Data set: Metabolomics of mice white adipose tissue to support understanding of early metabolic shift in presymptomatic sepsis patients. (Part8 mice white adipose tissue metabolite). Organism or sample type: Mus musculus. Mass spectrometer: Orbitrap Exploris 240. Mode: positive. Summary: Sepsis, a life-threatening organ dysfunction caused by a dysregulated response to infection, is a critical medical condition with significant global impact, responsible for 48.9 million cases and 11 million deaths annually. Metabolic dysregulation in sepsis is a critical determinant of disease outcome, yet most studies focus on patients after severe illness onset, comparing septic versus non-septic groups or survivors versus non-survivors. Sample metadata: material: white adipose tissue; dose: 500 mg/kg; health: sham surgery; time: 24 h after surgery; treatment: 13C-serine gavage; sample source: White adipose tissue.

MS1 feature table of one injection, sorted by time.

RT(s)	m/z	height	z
378	683.366	5.3e5	-
378	606.324	3.9e5	-
378	570.804	3.8e5	2
378	122.096	3.2e5	-
378	798.079	3.1e5	3
378	371.193	2.5e5	-
378	360.213	2.2e5	-
378	460.275	2.1e5	-
378	602.318	1.6e5	-
378	750.377	1.5e5	-
379	441.788	1.5e6	2
379	520.964	7.0e5	3
379	415.261	6.9e5	-
379	430.267	6.7e5	-
379	358.208	6.6e5	-
379	251.671	6.6e5	-
379	441.250	6.2e5	-
379	551.282	5.9e5	3
379	615.653	5.6e5	-
379	267.083	4.5e5	-
379	743.790	4.1e5	-
379	345.214	3.9e5	-
379	346.714	3.4e5	-
379	533.311	2.8e5	-
379	294.861	2.7e5	-
379	702.411	2.5e5	-
379	330.212	2.4e5	-
379	623.317	1.8e5	-
379	546.960	1.6e5	-
379	584.332	1.6e6	3
379	302.207	1.5e6	-
379	554.312	1.4e6	3
379	72.081	1.4e6	-
379	267.134	1.4e6	-
379	308.160	1.2e6	-
379	465.229	7.1e5	2
379	132.102	5.9e5	-
379	213.160	5.7e5	-
379	409.208	5.6e5	-
379	882.909	5.4e5	-
379	644.355	5.0e5	-
379	773.083	4.5e5	3
379	269.126	4.0e5	-
379	227.175	3.6e5	-
379	331.095	3.5e5	-
379	324.190	3.3e5	-
379	185.165	3.2e5	-
379	417.234	3.1e5	-
379	792.077	3.1e5	-
379	169.086	2.5e5	-
379	950.492	2.4e5	-
379	519.296	2.0e5	-
379	629.826	1.9e5	-
379	950.693	1.8e5	-
379	474.329	1.7e5	-
380	316.223	1.0e6	-
380	794.413	9.8e5	-
380	468.288	8.6e5	-
380	380.218	8.4e5	-
380	366.166	7.5e5	-
380	953.094	6.6e5	-
380	685.647	5.4e5	-
380	953.495	5.4e5	-
380	794.247	5.1e5	3
380	952.894	4.0e5	-
380	673.372	2.8e5	-
380	460.313	2.8e5	-
380	661.349	2.3e5	-
380	199.144	1.9e5	-
381	269.095	1.4e6	-
381	259.105	8.8e5	-
381	387.272	5.4e5	-
381	685.396	4.9e5	-
381	353.722	4.8e5	2
381	300.192	3.7e5	-
381	854.461	3.6e5	2
381	670.368	3.6e5	-
381	183.102	3.6e5	-
381	768.415	3.0e5	-
381	551.316	2.7e5	-
382	726.894	1.3e6	2
382	764.208	1.1e6	-
382	292.129	1.1e6	-
382	407.767	1.1e6	2
382	795.803	9.4e5	3
382	763.957	9.0e5	2
382	372.213	9.0e5	2
382	671.391	7.0e5	-
382	421.281	5.7e5	-
382	456.744	5.3e5	2
382	659.383	5.0e5	-
382	522.803	4.9e5	-
382	450.614	4.9e5	-
382	763.706	4.7e5	-
382	671.141	4.7e5	2
382	350.211	4.4e5	-
382	597.857	4.4e5	-
382	654.035	3.9e5	3
382	699.416	3.9e5	-
382	393.213	3.8e5	-
382	696.372	3.2e5	3
382	577.300	3.2e5	-
382	418.265	2.7e5	-
382	172.133	2.6e5	-
382	737.885	2.4e5	-
382	415.195	2.3e5	-
382	616.360	1.8e5	-
382	597.355	1.3e6	-
382	597.104	1.0e6	2
382	436.237	9.0e5	2
382	395.726	5.7e5	2
382	503.325	4.8e5	-
382	403.219	3.8e5	-
382	524.257	3.7e5	-
382	585.336	3.2e5	-
382	167.107	2.8e5	-
382	544.814	2.5e5	-
382	904.210	2.4e5	-
382	590.332	2.4e5	3
382	564.987	2.0e5	-
382	250.681	1.9e5	-
382	426.732	1.8e5	-
382	759.389	1.8e5	-
383	461.926	1.6e6	3
383	691.352	1.0e6	-
383	287.137	8.4e5	-
383	500.356	6.7e5	-
383	654.786	6.0e5	-
383	319.140	5.1e5	-
383	617.639	3.3e5	-
383	826.123	2.8e5	-
383	396.213	2.8e5	-
383	608.339	2.7e5	-
383	330.202	2.5e5	-
383	658.354	2.2e5	-
383	682.011	1.8e5	-
383	692.385	1.6e5	-
384	395.750	1.6e6	2
384	329.150	1.5e6	-
384	360.729	1.4e6	2
384	272.186	1.2e6	-
384	188.152	9.0e5	-
384	333.156	8.1e5	-
384	451.267	5.5e5	-
384	416.228	5.2e5	-
384	253.164	5.2e5	-
384	561.316	5.2e5	-
384	418.908	5.1e5	-
384	632.303	3.3e5	-
384	461.779	2.7e5	-
384	487.591	2.4e5	-
384	454.288	2.0e5	-
384	402.216	1.9e5	-
384	102.091	1.6e5	-
384	425.201	1.6e5	-
384	756.082	1.1e6	3
384	454.769	1.0e6	-
384	379.221	8.2e5	-
384	741.402	7.3e5	-
384	634.315	7.1e5	3
384	443.741	3.9e5	-
384	738.382	3.2e5	3
384	346.234	2.5e5	-
384	614.329	1.8e5	-
385	567.564	7.4e5	-
385	567.313	6.1e5	2
385	658.138	6.0e5	-
385	657.887	5.9e5	-
385	163.075	5.6e5	-
385	613.339	5.0e5	-
385	861.469	3.9e5	2
385	657.636	3.6e5	-
385	336.192	3.4e5	-
385	613.090	3.4e5	2
385	591.846	3.3e5	-
385	681.070	3.3e5	-
385	582.310	3.0e5	-
385	531.319	2.6e5	-
385	817.118	2.5e5	3
385	458.310	2.3e5	-
385	619.373	1.5e5	-
385	306.145	1.4e6	-
385	317.093	1.1e6	-
385	729.415	5.7e5	-
385	461.249	5.4e5	2
385	558.282	5.4e5	-
385	555.577	5.2e5	-
385	477.738	4.5e5	-
385	324.189	4.4e5	-
385	213.160	4.2e5	-
385	102.037	2.9e5	-
385	565.339	2.0e5	-
385	187.126	1.7e5	-
386	838.468	1.1e6	2
386	597.833	1.1e6	2
386	461.578	1.1e6	3
386	402.233	9.9e5	-
386	740.099	9.1e5	3
386	408.709	7.6e5	-
386	805.473	7.1e5	2
386	583.831	5.8e5	-
386	937.168	5.3e5	-
386	412.190	2.7e5	-
386	650.858	2.7e5	-
386	115.075	2.5e5	-
386	163.977	2.3e5	-
386	921.993	2.2e5	-
387	702.878	1.3e6	2
387	346.216	9.4e5	-
387	407.229	7.4e5	-
387	667.343	6.3e5	-
387	430.209	5.2e5	1
387	566.976	4.8e5	-
387	834.177	4.0e5	-
387	672.009	3.8e5	3
387	834.427	3.7e5	-
387	651.855	3.2e5	-
387	393.250	3.0e5	-
387	675.329	2.2e5	-
387	487.287	1.9e5	-
387	830.171	1.6e6	-
387	317.147	1.6e6	-
387	864.471	1.6e6	2
387	633.355	1.4e6	3
387	767.947	1.4e6	2
387	664.741	1.2e6	-
387	664.540	9.2e5	-
387	644.360	8.7e5	2
387	564.345	8.0e5	3
387	664.941	7.7e5	-
387	433.491	7.2e5	-
387	594.623	6.7e5	-
387	584.311	6.1e5	-
387	705.391	5.3e5	3
387	664.340	5.3e5	-
387	665.142	4.9e5	-
387	515.282	4.9e5	1
387	934.228	4.8e5	-
387	747.381	3.9e5	-
387	583.377	3.6e5	2
387	686.387	2.5e5	-
387	668.364	1.9e5	-
387	373.148	1.9e5	-
387	116.986	1.6e5	-
387	88.968	1.5e5	-
388	316.223	1.4e6	-
388	706.386	1.3e6	2
388	550.333	8.9e5	2
388	391.237	8.1e5	-
388	332.218	6.6e5	-
388	744.893	6.3e5	2
388	453.720	4.8e5	-
388	338.205	4.8e5	-
388	334.140	4.6e5	-
388	575.287	4.0e5	-
388	364.189	3.2e5	-
388	679.148	2.7e5	-
388	156.102	2.5e5	-
388	533.311	2.5e5	-
388	391.200	1.7e5	-
388	716.382	1.6e5	-
389	267.168	1.5e6	-
389	587.343	1.5e6	2
389	658.360	1.4e6	2
389	86.096	1.1e6	-
389	359.229	1.1e6	-
389	848.181	1.0e6	2
389	847.931	5.3e5	2
389	620.350	4.8e5	-
389	430.303	4.6e5	-
389	678.748	3.5e5	-
389	519.260	3.4e5	-
389	744.773	2.5e5	-
389	393.211	2.3e5	-
389	615.341	1.8e5	-
389	818.453	1.8e5	3
389	573.817	1.3e6	2
389	259.108	7.9e5	-
389	371.227	6.9e5	-
389	117.070	6.3e5	-
389	298.116	5.8e5	-
389	494.298	4.7e5	-
389	804.777	4.4e5	3
389	763.721	4.2e5	3
389	650.359	3.9e5	3
389	205.083	3.9e5	-
389	509.293	3.6e5	-
389	766.399	3.5e5	-
389	249.127	3.5e5	-
389	199.181	3.1e5	-
389	633.861	3.0e5	-
389	525.633	2.9e5	3
389	430.265	2.3e5	-
389	559.081	1.7e5	-
390	285.124	1.5e6	-
390	251.048	1.5e6	-
390	536.299	1.4e6	2
390	420.256	1.3e6	-
390	373.281	1.2e6	-
390	458.309	1.2e6	-
390	420.005	1.1e6	2
390	104.053	9.3e5	-
390	624.344	6.2e5	2
390	501.605	3.9e5	-
390	470.297	3.4e5	-
390	839.005	3.2e5	-
390	316.127	3.1e5	-
390	781.149	3.1e5	3
390	652.696	2.4e5	3
390	447.264	1.6e5	-
391	646.034	1.3e6	3
391	506.334	1.1e6	-
391	683.854	6.7e5	2
391	586.831	6.1e5	-
391	472.325	5.9e5	-
391	588.301	5.4e5	2
391	823.445	4.7e5	-
391	617.095	4.1e5	-
391	695.384	3.7e5	-
391	699.364	3.4e5	-
391	564.318	3.4e5	-
391	521.261	3.3e5	-
391	616.846	3.0e5	-
391	822.774	3.0e5	-
391	759.632	2.3e5	-
391	490.281	2.1e5	-
391	701.104	2.0e5	-
391	130.086	1.9e5	-
391	72.081	1.2e6	-
391	666.430	1.1e6	1
391	584.310	9.2e5	2
391	409.242	8.5e5	-
391	657.677	6.9e5	3
391	722.899	4.9e5	2
391	552.316	4.9e5	-
391	320.124	4.8e5	-
391	414.248	2.7e5	-
391	453.230	2.0e5	-
392	166.086	1.5e6	-
392	487.324	1.4e6	-
392	636.358	9.3e5	3
392	446.259	6.8e5	-
392	625.586	6.2e5	2
392	625.837	5.8e5	-
392	174.149	4.7e5	-
392	625.336	4.7e5	-
392	477.769	4.5e5	-
392	423.224	3.7e5	-
392	288.192	2.6e5	-
392	185.128	1.7e5	-
392	640.358	1.6e5	-
392	415.253	1.6e5	-
393	791.147	1.6e6	1
393	657.430	1.0e6	-
393	413.253	7.3e5	-
393	682.379	6.4e5	-
393	633.321	6.4e5	-
393	360.213	6.1e5	-
393	790.393	5.6e5	2
393	366.203	5.1e5	-
393	654.842	5.0e5	2
393	601.288	4.9e5	-
393	671.383	4.6e5	-
393	654.591	4.2e5	2
393	682.129	4.2e5	2
393	491.285	3.9e5	-
393	408.213	3.8e5	-
393	717.895	3.7e5	-
393	444.318	3.7e5	-
393	486.256	3.6e5	-
393	909.504	3.3e5	-
393	872.785	3.2e5	-
393	581.325	2.7e5	-
393	388.184	2.3e5	-
393	503.325	6.2e5	-
393	468.251	5.2e5	-
393	458.334	4.7e5	-
393	674.355	3.1e5	-
393	665.396	2.8e5	-
393	619.197	2.4e5	-
393	320.161	2.3e5	-
393	405.214	2.0e5	-
394	757.042	1.5e6	-
394	478.272	1.3e6	-
394	757.444	1.2e6	-
394	416.232	1.2e6	2
394	334.177	9.9e5	1
394	631.538	9.8e5	-
394	345.213	8.9e5	-
394	630.870	8.9e5	-
394	233.149	8.8e5	-
394	757.644	8.4e5	-
394	541.032	6.8e5	-
394	541.175	5.9e5	-
394	566.299	4.3e5	-
394	367.195	3.9e5	-
394	723.634	3.1e5	-
394	403.256	2.9e5	-
394	723.883	2.6e5	-
394	356.160	1.6e5	-
